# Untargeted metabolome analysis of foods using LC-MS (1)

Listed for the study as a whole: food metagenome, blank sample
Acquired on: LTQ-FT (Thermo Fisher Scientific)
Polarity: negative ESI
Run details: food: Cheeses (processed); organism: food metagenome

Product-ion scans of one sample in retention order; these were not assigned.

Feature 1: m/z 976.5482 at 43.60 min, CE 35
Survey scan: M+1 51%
>30%: 534.372 551.393 776.479 777.528 946.582 959.546 | 5-30%: 324.286 411.358 441.250 517.385 518.416 535.430 552.528 662.319 759.359 947.659 958.571 960.533 | <5%: 437.446 929.623

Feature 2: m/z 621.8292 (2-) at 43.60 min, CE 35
>30%: 613.197 771.532 | 5-30%: 339.306 357.323 454.263 546.480 557.372 582.356 600.305 601.207 604.328 605.081 613.940 643.453 772.542 789.529 | <5%: 436.356 455.428 518.385 519.002 539.541 583.467 592.597 626.490 697.453 754.477 1079.417

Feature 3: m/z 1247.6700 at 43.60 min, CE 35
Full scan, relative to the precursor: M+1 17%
>30%: 1228.613 | 5-30%: 771.639 772.532 773.522 1081.591 1204.625 1211.667 1229.640 | <5%: 790.533 1039.628 1186.548 1210.799

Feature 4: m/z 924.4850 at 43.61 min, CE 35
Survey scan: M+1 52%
>30%: 796.479 797.488 | 5-30%: 509.425 552.247 553.265 729.545 795.591 907.447 908.441 | <5%: 508.398 681.486 728.546 730.540 881.492 882.573

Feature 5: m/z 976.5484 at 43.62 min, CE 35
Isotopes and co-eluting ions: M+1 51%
>30%: 534.397 551.392 776.476 777.500 946.616 959.529 | 5-30%: 324.284 411.309 441.318 517.355 535.493 552.493 662.449 947.552 958.557 960.605 | <5%: 437.470 518.441 679.500

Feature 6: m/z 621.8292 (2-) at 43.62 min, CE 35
>30%: 454.240 604.596 613.161 771.468 | 5-30%: 339.287 357.295 436.238 455.284 518.378 582.378 600.476 601.331 643.461 772.519 789.467 790.532 | <5%: 546.426 557.398 583.491 592.138 613.966 626.371 697.473

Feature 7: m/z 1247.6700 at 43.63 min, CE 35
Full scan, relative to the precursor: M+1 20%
>30%: 1228.644 1229.681 | 5-30%: 771.513 772.556 773.461 1039.659 1081.586 1204.709 1211.641 | <5%: 790.518 1080.486 1186.571 1230.787

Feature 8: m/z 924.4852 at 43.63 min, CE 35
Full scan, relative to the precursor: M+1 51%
>30%: 796.534 797.577 | 5-30%: 509.432 552.264 553.318 681.392 729.487 795.784 907.518 908.432 | <5%: 457.411 508.358 728.580 730.475 881.617

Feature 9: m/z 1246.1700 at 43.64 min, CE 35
>30%: 1227.635 | 5-30%: 771.464 772.479 1038.586 1080.572 1203.838 1210.695 1228.701 | <5%: 643.522 790.618 1062.611 1185.623 1209.902

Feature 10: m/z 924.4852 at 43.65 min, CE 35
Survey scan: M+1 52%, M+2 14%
>30%: 796.527 | 5-30%: 509.462 552.322 553.342 681.477 729.491 795.763 797.477 907.467 908.443 | <5%: 508.432 881.620

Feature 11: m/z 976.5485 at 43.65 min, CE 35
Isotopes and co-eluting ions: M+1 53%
>30%: 534.417 535.395 777.520 947.545 959.545 960.529 | 5-30%: 411.319 517.459 518.390 536.386 551.435 552.415 663.433 776.474 778.566 948.531 961.636 | <5%: 324.302 412.347 437.387 441.280 442.375 553.541 662.481 942.621

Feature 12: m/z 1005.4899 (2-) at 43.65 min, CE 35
>30%: 843.628 983.736 | 5-30%: 821.672 834.762 959.485 960.211 961.753 968.659 974.736 981.808 988.299 990.702 | <5%: 799.613 812.536 891.803 900.467 975.640

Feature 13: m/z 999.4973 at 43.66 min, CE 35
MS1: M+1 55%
>30%: 884.508 | 5-30%: 477.383 592.434 607.488 770.388 866.530 981.501 | <5%: 657.327

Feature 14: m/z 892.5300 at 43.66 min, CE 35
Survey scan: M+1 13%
>30%: 535.482 536.398 552.387 553.388 680.658 681.489 873.533 874.532 | 5-30%: 324.277 325.224 354.331 437.308 438.426 517.326 518.334 519.383 520.333 534.415 537.478 551.424 554.587 662.458 663.478 664.466 665.449 679.685 682.461 875.492 | <5%: 326.292 356.357 439.396 778.592 779.669

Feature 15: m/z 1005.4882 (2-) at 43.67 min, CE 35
>30%: 843.647 983.795 | 5-30%: 812.810 821.619 834.760 900.714 959.436 960.101 961.855 968.691 974.823 981.427 982.188 987.974 990.502 991.114 | <5%: 799.413 828.714 878.871 920.587 952.747 965.839 985.466

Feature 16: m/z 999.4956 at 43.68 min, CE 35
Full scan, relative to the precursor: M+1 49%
>30%: 884.462 | 5-30%: 477.343 607.380 770.443 866.484 981.513 | <5%: 592.441 657.364

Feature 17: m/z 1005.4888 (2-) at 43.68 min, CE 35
>30%: 843.483 974.676 983.579 | 5-30%: 799.510 821.562 834.560 900.540 920.558 959.431 961.655 968.522 981.497 987.667 990.532 1986.261 | <5%: 812.411 828.507 844.147 870.037 891.857 937.678 952.728 982.162 985.434 1090.575

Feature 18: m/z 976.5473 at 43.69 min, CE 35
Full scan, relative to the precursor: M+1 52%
>30%: 534.506 535.424 777.516 947.561 959.537 960.522 | 5-30%: 411.352 517.374 518.422 536.366 551.376 552.433 663.446 776.496 778.540 948.596 961.542 | <5%: 412.362 441.385 442.346 553.537 652.116 942.481

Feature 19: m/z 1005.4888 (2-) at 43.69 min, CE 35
>30%: 843.825 983.883 | 5-30%: 799.783 812.754 821.770 822.513 828.838 834.825 892.125 953.234 959.726 961.833 962.575 968.896 974.864 975.607 981.843 982.795 984.561 987.857 990.921 991.702 | <5%: 806.785 813.649 835.624 844.597 878.743 900.567 901.266 920.562 960.614 966.834 969.562 988.615 1090.410

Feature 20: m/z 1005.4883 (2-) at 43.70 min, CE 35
>30%: 843.649 983.758 | 5-30%: 821.617 834.838 900.526 959.809 961.803 968.746 974.482 975.180 981.746 987.856 990.764 | <5%: 799.710 806.684 819.586 828.656 920.386 952.661 965.998 984.723 988.639

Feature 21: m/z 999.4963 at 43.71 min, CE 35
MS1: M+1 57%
>30%: 884.554 981.523 | 5-30%: 477.379 607.409 770.380 866.423 | <5%: 560.368 592.384 640.431 657.529

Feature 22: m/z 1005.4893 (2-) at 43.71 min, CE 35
>30%: 843.497 983.630 1991.152 | 5-30%: 806.423 812.726 821.569 834.697 900.701 920.500 952.848 959.581 961.538 968.541 974.725 981.596 987.746 990.537 | <5%: 799.553 828.490 870.105 878.425 891.902 937.546 941.524 965.828 1090.586

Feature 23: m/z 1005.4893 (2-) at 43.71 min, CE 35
>30%: 983.830 | 5-30%: 799.771 821.730 822.506 834.874 843.471 844.160 892.203 901.221 959.768 961.836 968.843 974.813 975.708 981.825 982.627 984.552 987.728 990.774 991.511 | <5%: 806.715 812.734 829.027 835.703 900.455 920.546 937.770 960.555 962.687 969.525 985.396 988.545 1090.452

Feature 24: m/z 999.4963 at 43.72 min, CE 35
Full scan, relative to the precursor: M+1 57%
>30%: 884.534 885.472 981.421 | 5-30%: 477.391 592.429 607.402 657.471 770.422 771.490 866.514 867.539 982.463 | <5%: 560.333

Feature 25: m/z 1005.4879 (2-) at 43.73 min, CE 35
>30%: 821.438 843.508 974.651 983.578 | 5-30%: 799.482 834.627 878.482 891.887 900.526 920.572 959.589 961.495 968.537 981.479 987.659 990.568 1978.422 | <5%: 812.463 819.538 828.472 941.477 952.622 965.754 985.430 1090.559

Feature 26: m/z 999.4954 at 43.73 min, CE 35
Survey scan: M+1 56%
>30%: 884.522 885.479 981.456 | 5-30%: 477.393 592.403 607.444 770.471 771.452 866.517 867.601 982.491 | <5%: 560.283 608.560 640.395 657.490

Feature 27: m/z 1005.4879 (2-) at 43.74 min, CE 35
>30%: 821.748 843.775 975.233 983.508 984.220 990.834 | 5-30%: 799.890 834.854 844.684 892.199 900.732 959.832 961.825 962.656 968.853 974.370 981.514 982.267 987.873 988.632 | <5%: 806.739 812.486 813.200 822.675 835.524 878.944 920.414 952.761 985.562 991.624 1090.462

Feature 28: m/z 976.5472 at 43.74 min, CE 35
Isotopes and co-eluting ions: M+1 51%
>30%: 534.449 535.380 777.516 947.571 959.596 960.517 | 5-30%: 324.251 411.306 517.302 518.323 536.458 551.385 552.448 776.485 778.606 948.569 961.527 | <5%: 412.328 437.434 441.318 442.377 553.372 663.437 943.181

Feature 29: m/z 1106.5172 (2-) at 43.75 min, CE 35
>30%: 1084.773 | 5-30%: 525.297 983.687 1005.785 1045.740 1054.035 1060.791 1062.851 1066.824 1069.786 1074.363 1075.497 1076.229 1082.870 1088.523 1089.274 1090.492 1091.761 1687.677 1688.749 1955.251 | <5%: 809.481 810.542 821.703 843.678 861.413 996.471 1023.835 1032.869 1051.800 1067.775 1122.562 1315.504

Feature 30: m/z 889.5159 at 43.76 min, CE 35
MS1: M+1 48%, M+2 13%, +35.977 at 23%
>30%: 534.381 551.505 679.460 871.551 | 5-30%: 324.322 354.391 437.484 517.356 662.454 776.622 872.626 | <5%: 661.456

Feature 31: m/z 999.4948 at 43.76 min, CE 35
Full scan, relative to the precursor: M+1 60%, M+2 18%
>30%: 884.492 885.479 981.409 | 5-30%: 477.359 592.434 607.427 657.343 770.466 771.434 866.484 867.587 982.513

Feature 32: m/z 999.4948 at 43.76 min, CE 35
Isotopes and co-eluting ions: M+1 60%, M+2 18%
>30%: 885.523 886.487 982.426 | 5-30%: 477.392 478.382 608.416 771.489 772.534 867.432 868.584 884.712 983.545 | <5%: 561.407 593.477 607.350 609.491 658.384 770.447

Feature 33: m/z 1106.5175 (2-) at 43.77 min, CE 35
>30%: 1075.863 1082.872 1084.759 1089.126 1091.797 | 5-30%: 525.384 996.991 1005.723 1023.739 1046.380 1051.864 1053.845 1060.802 1062.804 1066.720 1069.730 1073.821 1090.447 1687.666 1688.709 | <5%: 843.799 861.501 983.452 984.207 985.518 1033.002 1045.691 1054.852 1061.852 1067.777 1074.630 1076.672 1122.421 1385.545 1643.743

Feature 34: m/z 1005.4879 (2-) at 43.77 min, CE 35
>30%: 984.307 | 5-30%: 821.852 822.650 835.284 843.912 844.624 960.713 962.317 969.229 975.268 976.180 982.001 982.753 985.135 988.682 991.005 991.789 | <5%: 800.149 892.323 901.008 901.689 959.891 966.672 987.903

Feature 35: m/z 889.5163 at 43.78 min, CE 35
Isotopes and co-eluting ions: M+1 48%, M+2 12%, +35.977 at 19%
>30%: 534.389 551.422 679.425 871.526 | 5-30%: 324.378 354.265 437.385 517.344 661.670 662.553 776.583 872.510

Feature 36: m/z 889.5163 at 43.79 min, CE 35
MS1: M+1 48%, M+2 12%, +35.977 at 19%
>30%: 534.410 535.376 551.440 679.433 871.554 872.561 | 5-30%: 324.267 354.413 437.321 517.325 518.438 552.480 661.752 662.488 663.438 680.510 873.534 | <5%: 776.479

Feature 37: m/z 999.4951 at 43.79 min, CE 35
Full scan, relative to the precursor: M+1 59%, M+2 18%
>30%: 885.507 886.477 982.420 | 5-30%: 477.421 478.384 608.491 771.469 867.555 884.735 983.457 | <5%: 658.410 770.614 772.546 868.585

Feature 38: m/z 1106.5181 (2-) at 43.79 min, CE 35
>30%: 1075.833 1082.837 1084.763 1991.789 | 5-30%: 525.302 843.702 1005.377 1006.082 1023.825 1045.476 1060.819 1062.818 1069.676 1073.758 1076.616 1088.916 1089.601 1090.584 1091.773 1687.746 1688.738 1926.071 | <5%: 809.559 983.515 985.506 1025.487 1046.424 1053.896 1054.832 1066.331 1067.212 1074.635 1083.578 1122.357 1315.629 1385.596

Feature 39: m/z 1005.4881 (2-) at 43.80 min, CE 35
>30%: 822.252 844.216 984.423 | 5-30%: 835.265 845.128 879.352 901.488 960.302 962.586 969.438 975.474 976.176 982.396 983.341 985.113 988.796 991.428 | <5%: 799.802 800.635 823.062 836.047 892.301 947.283 961.068 961.968 963.201 987.824 992.158

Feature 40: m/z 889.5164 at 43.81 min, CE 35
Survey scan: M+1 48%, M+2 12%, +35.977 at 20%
>30%: 534.379 679.462 871.533 | 5-30%: 324.338 354.307 517.374 551.455 662.494 872.478 | <5%: 437.428 661.578 776.426
